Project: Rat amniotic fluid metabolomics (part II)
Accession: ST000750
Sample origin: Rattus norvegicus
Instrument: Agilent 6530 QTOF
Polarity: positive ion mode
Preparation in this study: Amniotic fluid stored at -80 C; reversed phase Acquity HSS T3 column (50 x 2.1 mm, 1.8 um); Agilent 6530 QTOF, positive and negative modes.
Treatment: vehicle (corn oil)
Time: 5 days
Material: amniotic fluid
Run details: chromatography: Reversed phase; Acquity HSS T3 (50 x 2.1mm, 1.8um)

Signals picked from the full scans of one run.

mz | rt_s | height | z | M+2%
544.340 | 1343 | 6.7e5 | 1 | -
280.657 | 1343 | 4.5e5 | 2 | -
541.331 | 1343 | 1.7e5 | 2 | -
289.643 | 1343 | 4.6e4 | 2 | -
802.005 | 1343 | 3.2e4 | 2 | -
104.107 | 1343 | 3.2e4 | 1 | -
606.311 | 1343 | 3.1e4 | 1 | 11
552.320 | 1343 | 2.3e4 | 2 | -
290.641 | 1343 | 2.2e4 | 2 | -
550.819 | 1343 | 1.6e4 | 2 | -
288.642 | 1343 | 1.5e4 | 2 | -
480.311 | 1344 | 7.3e4 | 1 | 5
259.633 | 1344 | 3.6e4 | 2 | -
520.310 | 1344 | 3.4e4 | 2 | -
502.293 | 1344 | 2.2e4 | 1 | -
618.355 | 1346 | 1.9e4 | 1 | -
302.246 | 1346 | 1.8e4 | - | -
317.663 | 1346 | 1.4e4 | 2 | -
308.191 | 1347 | 1.1e5 | - | -
367.191 | 1347 | 7.4e4 | 1 | 38
267.163 | 1347 | 6.3e4 | 1 | -
309.200 | 1347 | 2.3e4 | - | -
495.372 | 1347 | 1.5e4 | - | -
154.599 | 1347 | 1.5e4 | - | -
326.167 | 1347 | 1.5e4 | - | -
401.268 | 1348 | 1.4e5 | 1 | 5
594.354 | 1348 | 6.1e4 | 1 | -
305.663 | 1348 | 4.8e4 | 2 | -
572.372 | 1348 | 4.5e4 | 1 | 9
438.299 | 1348 | 2.4e4 | - | -
238.627 | 1348 | 1.5e4 | - | -
377.267 | 1348 | 6.1e4 | 1 | -
530.326 | 1348 | 3.3e4 | 1 | -
284.640 | 1348 | 2.6e4 | 2 | -
532.338 | 1348 | 1.6e4 | - | -
510.356 | 1349 | 1.4e4 | 1 | -
256.264 | 1349 | 2.4e4 | 1 | -
278.245 | 1349 | 1.9e4 | - | -
351.252 | 1351 | 4.9e4 | 1 | 16
260.658 | 1351 | 2.3e4 | 2 | -
482.361 | 1351 | 2.3e4 | 1 | 7
504.342 | 1351 | 1.5e4 | 1 | -
378.334 | 1351 | 2.0e4 | - | -
305.246 | 1352 | 3.3e4 | 1 | -
337.271 | 1353 | 3.3e4 | - | -
524.373 | 1354 | 5.5e4 | 1 | -
546.355 | 1354 | 5.0e4 | 1 | -
281.663 | 1354 | 4.9e4 | 2 | -
399.308 | 1354 | 1.6e4 | 1 | -
335.258 | 1354 | 3.3e4 | 1 | -
293.180 | 1354 | 3.0e4 | 1 | -
481.366 | 1355 | 2.7e4 | - | -
443.335 | 1355 | 1.6e4 | 1 | -
487.360 | 1355 | 1.4e4 | 1 | -
304.262 | 1356 | 1.9e5 | 1 | 3
282.279 | 1356 | 1.0e5 | 1 | 2
353.267 | 1356 | 1.0e5 | 1 | -
508.377 | 1356 | 2.0e4 | - | -
273.665 | 1356 | 1.8e4 | 2 | -
318.671 | 1356 | 1.8e4 | - | -
598.387 | 1356 | 1.6e4 | 1 | -
160.617 | 1356 | 1.5e4 | 2 | -
185.117 | 1356 | 1.4e4 | 2 | -
269.226 | 1357 | 7.8e4 | 1 | -
286.229 | 1357 | 3.0e4 | - | -
287.235 | 1357 | 2.1e4 | - | -
376.318 | 1358 | 3.0e4 | - | -
546.354 | 1359 | 6.9e5 | 1 | 5
524.372 | 1359 | 5.9e5 | 1 | 5
281.663 | 1359 | 2.8e5 | 2 | -
543.344 | 1359 | 1.0e5 | 2 | -
482.325 | 1359 | 6.9e4 | 1 | 6
260.639 | 1359 | 3.9e4 | 2 | -
522.322 | 1359 | 3.3e4 | 1 | -
504.307 | 1359 | 2.5e4 | - | -
290.649 | 1359 | 2.3e4 | - | -
608.325 | 1359 | 2.2e4 | - | -
104.107 | 1359 | 1.8e4 | - | -
311.165 | 1359 | 1.7e4 | 2 | -
805.024 | 1359 | 1.4e4 | 2 | -
552.329 | 1360 | 1.5e4 | 2 | -
445.780 | 1360 | 1.3e5 | 2 | -
890.556 | 1360 | 1.7e4 | 1 | -
424.758 | 1360 | 1.5e4 | - | -
628.872 | 1360 | 1.4e4 | - | -
329.246 | 1361 | 2.0e5 | 1 | -
367.194 | 1361 | 2.0e5 | 1 | -
385.166 | 1361 | 7.3e4 | 1 | 40
695.433 | 1361 | 5.0e4 | 1 | 15
184.101 | 1361 | 2.7e4 | 2 | -
305.249 | 1361 | 7.0e4 | 1 | 8
373.211 | 1361 | 3.7e4 | 1 | -
671.433 | 1361 | 3.0e4 | 1 | -
433.781 | 1361 | 1.6e4 | 2 | -
352.243 | 1361 | 1.5e4 | - | -
379.281 | 1362 | 1.1e5 | 1 | 5
343.194 | 1362 | 9.4e4 | 1 | -
385.272 | 1362 | 3.6e4 | 1 | -
172.100 | 1362 | 2.3e4 | 2 | -
647.434 | 1362 | 1.8e4 | - | -
